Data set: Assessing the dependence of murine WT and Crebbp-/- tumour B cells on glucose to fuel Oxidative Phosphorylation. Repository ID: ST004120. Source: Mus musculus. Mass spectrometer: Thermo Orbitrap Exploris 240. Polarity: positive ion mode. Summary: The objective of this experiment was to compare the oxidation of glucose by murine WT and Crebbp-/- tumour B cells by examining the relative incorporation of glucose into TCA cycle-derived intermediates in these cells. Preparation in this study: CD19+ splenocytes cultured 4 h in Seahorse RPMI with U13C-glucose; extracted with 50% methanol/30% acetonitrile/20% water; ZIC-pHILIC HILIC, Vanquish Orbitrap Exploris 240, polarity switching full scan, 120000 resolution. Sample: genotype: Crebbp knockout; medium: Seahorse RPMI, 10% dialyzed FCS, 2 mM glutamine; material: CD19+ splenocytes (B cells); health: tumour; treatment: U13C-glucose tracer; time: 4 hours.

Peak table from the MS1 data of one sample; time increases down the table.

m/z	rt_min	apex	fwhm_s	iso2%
312.326	2.59	1.1e5	34	-
266.233	2.59	1.1e5	24	-
424.363	2.59	1.0e5	20	-
82.053	2.59	1.0e5	66	-
217.119	2.59	9.5e4	8	-
272.113	2.59	7.5e4	10	-
452.395	2.59	7.0e4	31	-
308.197	2.59	7.0e4	28	-
80.037	2.59	6.7e4	45	-
336.311	2.59	6.6e4	19	-
454.293	2.60	1.2e6	4	-
303.309	2.60	1.1e6	4	-
244.191	2.60	1.1e6	5	-
226.180	2.60	8.9e5	5	-
262.144	2.60	8.8e5	3	-
518.322	2.60	6.9e5	4	-
707.428	2.60	6.4e5	4	-
168.123	2.60	5.8e5	4	-
466.329	2.60	5.6e5	4	-
398.327	2.60	5.5e5	4	-
508.376	2.60	5.1e5	4	-
438.298	2.60	5.0e5	4	-
304.312	2.60	4.7e5	4	-
480.345	2.60	3.9e5	4	-
251.139	2.60	3.7e5	4	-
510.392	2.60	3.3e5	4	-
371.327	2.60	3.2e5	4	-
227.175	2.60	3.2e5	3	-
201.112	2.60	3.1e5	4	-
244.133	2.60	3.0e5	3	-
240.171	2.60	2.8e5	5	-
162.128	2.60	2.5e5	4	-
538.387	2.60	2.5e5	5	-
230.175	2.60	2.4e5	5	-
297.160	2.60	2.4e5	25	-
480.309	2.60	2.2e5	3	-
254.150	2.60	2.1e5	6	-
256.166	2.60	2.0e5	8	-
392.192	2.60	1.9e5	4	-
295.165	2.60	1.8e5	5	-
180.102	2.60	1.8e5	6	-
165.102	2.60	1.8e5	24	-
284.295	2.60	1.7e5	5	-
544.340	2.60	1.6e5	4	-
227.139	2.60	1.6e5	5	-
286.201	2.60	1.5e5	10	-
320.170	2.60	1.1e5	5	-
152.107	2.60	1.0e5	7	-
278.139	2.60	9.9e4	10	-
314.269	2.60	9.8e4	23	-
184.097	2.60	7.9e4	4	-
117.102	2.60	7.4e4	31	-
170.118	2.62	1.0e6	3	-
170.092	2.62	1.0e6	3	-
187.108	2.62	9.9e5	4	-
217.155	2.62	8.9e5	4	-
380.174	2.62	8.2e5	3	-
394.190	2.62	7.2e5	3	-
202.180	2.62	6.5e5	3	-
231.170	2.62	5.8e5	4	-
340.357	2.62	5.8e5	4	-
332.243	2.62	5.7e5	3	-
188.128	2.62	5.5e5	3	-
314.181	2.62	4.3e5	4	-
161.092	2.62	4.3e5	3	-
232.118	2.62	4.2e5	4	-
86.060	2.62	3.7e5	112	-
210.079	2.62	3.7e5	3	-
324.144	2.62	3.6e5	3	-
256.149	2.62	3.5e5	3	-
316.285	2.62	3.4e5	3	-
288.217	2.62	3.3e5	3	-
157.097	2.62	3.3e5	3	-
309.181	2.62	3.2e5	4	-
242.118	2.62	3.2e5	3	-
250.129	2.62	3.2e5	3	-
226.107	2.62	3.2e5	4	-
261.121	2.62	3.1e5	5	-
189.123	2.62	3.1e5	3	-
270.155	2.62	3.1e5	3	-
183.102	2.62	2.9e5	5	-
360.363	2.62	2.8e5	6	-
229.155	2.62	2.8e5	3	-
258.170	2.62	2.7e5	5	-
336.148	2.62	2.4e5	4	-
242.139	2.62	2.2e5	4	-
198.112	2.62	2.1e5	6	-
202.107	2.62	2.1e5	5	-
126.091	2.62	2.1e5	4	-
225.123	2.62	2.0e5	6	-
311.197	2.62	2.0e5	5	-
422.185	2.62	1.9e5	3	-
187.096	2.62	1.9e5	3	-
214.107	2.62	1.9e5	3	-
112.076	2.62	1.8e5	5	-
169.097	2.62	1.8e5	3	-
196.097	2.62	1.6e5	4	-
244.118	2.62	1.5e5	5	-
216.159	2.62	1.5e5	5	-
272.186	2.62	1.5e5	5	-
342.202	2.62	1.5e5	14	-
286.311	2.62	1.4e5	5	-
224.128	2.62	1.4e5	5	-
216.123	2.62	1.4e5	5	-
200.128	2.62	1.3e5	5	-
300.144	2.62	1.3e5	5	-
230.102	2.62	1.3e5	6	-
246.134	2.62	1.3e5	5	-
217.107	2.62	1.3e5	5	-
240.123	2.62	1.2e5	3	-
140.071	2.62	1.2e5	4	-
299.160	2.62	1.2e5	9	-
404.192	2.62	1.2e5	5	-
199.096	2.62	1.2e5	8	-
142.086	2.62	1.2e5	11	-
215.103	2.62	1.1e5	3	-
167.118	2.62	1.1e5	12	-
195.113	2.62	1.1e5	5	-
318.155	2.62	1.0e5	9	-
219.174	2.62	1.0e5	5	-
198.128	2.62	1.0e5	25	-
243.134	2.62	1.0e5	6	-
125.071	2.62	1.0e5	4	-
286.238	2.62	9.8e4	38	-
268.154	2.62	9.8e4	11	-
220.133	2.62	9.7e4	6	-
283.165	2.62	9.6e4	16	-
229.119	2.62	9.3e4	7	-
182.118	2.62	9.0e4	7	-
294.134	2.62	8.7e4	21	-
185.117	2.62	8.4e4	26	-
168.102	2.62	8.3e4	5	-
226.994	2.62	7.4e4	11	-
330.264	2.62	7.0e4	22	-
197.154	2.62	6.8e4	51	-
188.092	2.63	8.9e5	4	-
119.090	2.63	4.6e5	4	-
139.050	2.63	4.2e5	4	-
509.185	2.63	3.4e5	5	-
113.071	2.63	2.9e5	5	-
259.129	2.63	2.2e5	4	-
302.196	2.63	2.0e5	6	-
298.347	2.63	1.9e5	6	-
168.066	2.63	1.1e5	7	-
185.092	2.63	8.3e4	7	-
342.373	2.65	2.7e5	7	-
315.301	2.65	2.6e5	8	-
212.089	2.65	2.2e5	15	-
203.150	2.65	1.8e5	4	-
129.066	2.65	7.4e4	11	-
246.170	2.67	5.9e5	6	-
505.222	2.67	1.3e5	10	-
229.061	2.67	9.3e4	5	-
195.138	2.68	6.4e4	112	-
440.149	2.68	6.4e4	6	-
212.083	2.68	6.3e4	13	-
289.139	2.68	6.1e4	23	-
194.085	2.70	7.8e5	7	-
170.081	2.70	4.0e5	6	-
280.121	2.70	2.6e5	11	-
152.047	2.70	6.2e4	37	-
261.160	2.71	7.7e4	14	-
323.175	2.71	5.3e4	37	-
174.112	2.73	9.0e4	9	-
346.311	2.73	8.0e4	11	-
212.052	2.73	5.2e4	40	-
95.061	2.76	1.1e6	14	-
194.085	2.77	7.8e5	7	-
306.307	2.79	2.3e5	19	-
212.033	2.79	7.0e4	36	-
103.087	2.81	8.5e5	4	-
98.071	2.81	8.3e5	4	-
124.087	2.81	3.0e5	6	-
101.071	2.81	1.9e5	4	-
212.106	2.81	7.6e4	8	-
304.311	2.81	7.0e4	16	-
656.253	2.82	2.2e5	30	-
446.169	2.84	1.5e5	59	-
164.092	2.84	8.5e4	9	-
461.139	2.84	6.0e4	22	-
175.133	2.84	5.6e4	29	-
402.358	2.85	7.2e4	17	-
340.123	2.85	6.0e4	21	-
304.288	2.87	6.4e4	16	-
95.061	2.88	1.2e6	18	-
194.085	2.88	8.4e5	8	-
212.088	2.88	3.0e5	26	-
232.154	2.90	9.5e5	10	-
98.071	2.90	6.3e5	4	-
101.071	2.90	3.6e5	4	-
124.087	2.90	2.2e5	6	-
128.082	2.90	1.6e5	4	-
318.279	2.90	1.2e5	19	-
87.055	2.90	7.8e4	22	-
256.059	2.90	7.3e4	55	-
91.054	2.90	6.9e4	21	-
166.975	2.93	5.1e4	59	-
180.066	2.95	2.6e5	10	-
339.621	2.95	2.0e5	56	-
419.316	2.96	7.2e4	122	-
